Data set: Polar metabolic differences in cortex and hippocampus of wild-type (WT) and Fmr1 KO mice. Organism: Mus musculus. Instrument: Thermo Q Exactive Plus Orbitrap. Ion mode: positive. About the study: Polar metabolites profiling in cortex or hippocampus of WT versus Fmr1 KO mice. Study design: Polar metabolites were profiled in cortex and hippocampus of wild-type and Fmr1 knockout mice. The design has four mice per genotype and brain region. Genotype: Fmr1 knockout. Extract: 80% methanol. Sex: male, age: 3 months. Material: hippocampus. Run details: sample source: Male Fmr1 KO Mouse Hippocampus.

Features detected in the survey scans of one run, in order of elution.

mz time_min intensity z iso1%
932.609 11.26 2.8e5 3 112
934.942 11.26 2.4e5 1 61
932.718 11.26 2.3e5 - -
987.996 11.26 2.2e5 - -
934.884 11.26 2.2e5 - -
97.992 11.26 1.7e5 - -
103.759 11.26 9.8e4 - -
103.746 11.26 9.2e4 - -
111.044 11.26 7.6e4 - -
124.041 11.26 6.7e4 - -
988.290 11.28 5.9e5 1 13
934.164 11.28 4.2e5 - -
989.937 11.28 2.8e5 - -
840.749 11.28 2.1e5 - -
256.030 11.28 1.7e5 - -
800.429 11.28 1.5e5 - -
990.996 11.28 1.4e5 - -
932.553 11.28 1.4e5 - -
884.049 11.28 1.2e5 - -
883.944 11.28 1.1e5 - -
931.218 11.28 1.1e5 3 96
985.348 11.28 1.1e5 - -
109.856 11.28 9.5e4 - -
984.288 11.28 9.4e4 - -
109.862 11.28 9.3e4 - -
236.998 11.28 6.5e4 - -
884.472 11.31 5.7e5 - -
884.946 11.31 4.7e5 - -
987.701 11.31 3.4e5 - -
933.442 11.31 2.9e5 - -
987.583 11.31 2.6e5 - -
987.465 11.31 2.2e5 - -
936.051 11.31 1.8e5 3 91
990.817 11.31 1.7e5 - -
883.839 11.31 1.7e5 - -
883.737 11.31 1.5e5 - -
991.231 11.31 1.5e5 - -
935.219 11.31 1.4e5 2 100
991.171 11.31 1.4e5 - -
986.054 11.31 1.4e5 - -
934.774 11.31 1.3e5 - -
985.289 11.31 1.2e5 - -
988.113 11.31 1.2e5 - -
985.407 11.31 1.1e5 - -
353.003 11.31 8.4e4 - -
233.149 11.31 8.0e4 - -
989.055 11.33 4.4e5 1 41
932.775 11.33 3.1e5 - -
884.419 11.33 2.7e5 - -
987.760 11.33 2.1e5 - -
931.330 11.33 1.9e5 - -
987.350 11.33 1.6e5 - -
985.462 11.33 1.4e5 - -
929.884 11.33 1.2e5 - -
406.145 11.33 1.0e5 - -
986.995 11.33 1.0e5 - -
128.071 11.33 7.1e4 - -
936.556 11.33 6.8e4 - -
881.681 11.33 6.8e4 - -
987.524 11.36 3.0e5 - -
933.053 11.36 2.5e5 - -
989.173 11.36 2.0e5 - -
84.081 11.36 2.0e5 - -
933.386 11.36 2.0e5 - -
931.388 11.36 1.6e5 - -
936.165 11.36 1.5e5 - -
800.476 11.36 1.5e5 - -
840.799 11.36 1.5e5 - -
986.348 11.36 1.2e5 - -
987.170 11.36 1.1e5 - -
109.849 11.36 1.0e5 - -
434.985 11.36 9.7e4 - -
839.699 11.36 9.3e4 - -
144.138 11.36 8.1e4 - -
882.105 11.36 7.3e4 - -
109.869 11.36 7.0e4 - -
840.499 11.38 4.0e5 - -
130.086 11.38 3.3e5 - -
606.084 11.38 2.7e5 - -
987.407 11.38 1.8e5 - -
883.685 11.38 1.5e5 - -
527.034 11.38 1.3e5 - -
931.495 11.38 1.2e5 1 81
887.107 11.38 1.1e5 - -
885.735 11.38 1.1e5 1 85
486.064 11.38 9.9e4 - -
885.155 11.38 9.1e4 - -
930.443 11.38 7.7e4 - -
103.734 11.38 6.5e4 - -
989.113 11.40 3.8e5 - -
330.073 11.40 1.3e5 - -
990.172 11.43 1.5e5 - -
218.150 11.48 2.2e5 - -
715.999 11.50 6.3e5 - -
716.097 11.50 6.2e5 - -
715.967 11.50 6.1e5 - -
672.697 11.50 5.7e5 - -
672.666 11.50 4.8e5 - -
739.665 11.50 3.2e5 - -
739.231 11.50 2.7e5 - -
822.145 11.50 2.5e5 - -
821.774 11.50 2.2e5 - -
792.392 11.50 1.7e5 - -
693.059 11.50 1.7e5 - -
693.593 11.53 5.6e5 - -
765.275 11.53 5.1e5 - -
672.605 11.53 4.9e5 - -
765.240 11.53 4.8e5 - -
821.961 11.53 4.7e5 - -
693.625 11.53 4.7e5 - -
822.035 11.53 3.9e5 - -
792.785 11.53 3.7e5 - -
887.555 11.53 3.6e5 - -
740.100 11.53 3.6e5 - -
792.713 11.53 3.3e5 - -
693.530 11.53 3.1e5 - -
853.496 11.53 3.0e5 - -
672.515 11.53 3.0e5 3 66
792.427 11.53 2.9e5 - -
853.613 11.53 2.7e5 - -
766.102 11.53 2.7e5 - -
765.136 11.53 2.6e5 - -
694.342 11.53 2.5e5 - -
715.482 11.53 2.5e5 - -
652.794 11.53 2.3e5 - -
715.804 11.53 1.8e5 - -
191.139 11.53 1.7e5 - -
887.718 11.53 1.5e5 - -
672.636 11.55 6.0e5 - -
887.676 11.55 4.0e5 - -
715.836 11.55 3.8e5 - -
964.689 11.55 3.7e5 - -
821.850 11.55 3.7e5 - -
765.516 11.55 3.5e5 - -
792.677 11.55 3.5e5 - -
853.535 11.55 3.4e5 - -
652.912 11.55 3.2e5 - -
672.789 11.55 2.9e5 - -
792.891 11.55 2.9e5 - -
652.970 11.55 2.4e5 - -
718.611 11.55 2.3e5 - -
693.124 11.55 2.3e5 - -
924.662 11.55 2.3e5 - -
694.282 11.55 2.1e5 - -
740.363 11.55 2.1e5 - -
741.266 11.55 1.8e5 - -
738.733 11.55 1.2e5 - -
693.719 11.57 5.8e5 - -
765.205 11.57 5.7e5 - -
716.129 11.57 5.7e5 - -
765.412 11.57 5.2e5 - -
716.161 11.57 5.0e5 - -
715.902 11.57 4.4e5 - -
672.727 11.57 4.4e5 - -
765.172 11.57 4.2e5 - -
742.498 11.57 4.2e5 - -
693.812 11.57 4.1e5 - -
792.534 11.57 3.9e5 - -
792.749 11.57 3.8e5 - -
792.570 11.57 3.5e5 - -
964.604 11.57 3.5e5 - -
740.032 11.57 3.4e5 - -
693.500 11.57 3.3e5 - -
696.092 11.57 3.2e5 - -
653.000 11.57 3.0e5 - -
693.906 11.57 2.9e5 - -
793.425 11.57 2.8e5 - -
795.495 11.57 2.6e5 - -
764.790 11.57 2.3e5 - -
653.060 11.57 2.1e5 - -
715.418 11.57 1.8e5 - -
693.937 11.57 1.7e5 - -
739.698 11.60 5.6e5 - -
739.933 11.60 5.0e5 - -
887.635 11.60 3.5e5 - -
653.031 11.60 3.5e5 - -
964.645 11.60 3.4e5 - -
853.458 11.60 3.0e5 - -
716.193 11.60 2.5e5 - -
964.775 11.60 2.3e5 - -
924.454 11.60 2.0e5 - -
821.737 11.60 1.7e5 3 158
766.893 11.60 1.4e5 - -
739.732 11.62 6.2e5 - -
715.934 11.62 5.9e5 - -
765.343 11.62 5.4e5 - -
693.750 11.62 5.0e5 - -
821.998 11.62 4.4e5 - -
853.419 11.62 3.9e5 - -
821.924 11.62 3.7e5 - -
693.781 11.62 3.7e5 - -
718.675 11.62 3.3e5 - -
652.942 11.62 2.7e5 - -
718.480 11.62 2.6e5 - -
672.213 11.62 2.3e5 - -
887.477 11.62 2.1e5 - -
693.875 11.62 2.0e5 2 97
715.773 11.62 2.0e5 - -
716.257 11.62 1.8e5 - -
765.099 11.62 1.8e5 - -
